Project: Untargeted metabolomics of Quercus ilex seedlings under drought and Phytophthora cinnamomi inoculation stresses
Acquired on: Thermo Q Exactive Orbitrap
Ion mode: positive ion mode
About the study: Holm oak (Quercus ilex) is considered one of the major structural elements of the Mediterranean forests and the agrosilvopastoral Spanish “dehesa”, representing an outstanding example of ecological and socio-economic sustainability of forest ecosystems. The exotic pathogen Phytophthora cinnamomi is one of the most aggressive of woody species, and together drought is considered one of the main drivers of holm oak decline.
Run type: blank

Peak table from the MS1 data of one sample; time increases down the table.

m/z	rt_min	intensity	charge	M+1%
269.136	12.84	3.6e5	-	-
222.929	12.84	3.1e5	-	-
298.960	12.84	3.0e5	-	-
513.370	12.84	2.9e5	-	-
216.922	12.85	5.4e5	-	-
529.461	12.85	4.7e5	-	-
346.957	12.85	4.2e5	-	-
116.993	12.85	4.2e5	-	-
223.167	12.85	3.9e5	-	-
170.993	12.85	3.5e5	-	-
136.969	12.85	7.3e5	-	-
588.534	12.85	3.7e5	-	-
552.446	12.86	6.9e5	-	-
127.039	12.86	4.1e5	-	-
278.923	12.87	1.0e6	-	-
80.948	12.87	5.3e5	-	-
346.910	12.87	4.6e5	-	-
436.879	12.88	1.1e6	-	-
166.064	12.88	9.9e5	-	-
169.047	12.88	7.8e5	-	-
197.115	12.88	6.3e5	-	-
237.074	12.88	4.1e5	-	-
71.988	12.89	4.0e5	-	-
436.828	12.89	5.1e5	-	-
223.130	12.90	3.7e5	-	-
156.963	12.90	3.3e5	-	-
180.904	12.90	3.3e5	-	-
165.088	12.90	2.9e5	-	-
258.926	12.91	8.6e5	-	-
217.032	12.91	6.2e5	-	-
373.205	12.91	6.7e5	-	-
253.177	12.91	5.6e5	-	-
155.032	12.91	5.5e5	-	-
138.091	12.91	5.3e5	-	-
316.870	12.91	4.8e5	-	-
153.052	12.91	3.3e5	-	-
215.125	12.92	7.1e5	-	-
157.047	12.92	6.4e5	-	-
73.013	12.92	4.7e5	-	-
240.925	12.92	3.7e5	-	-
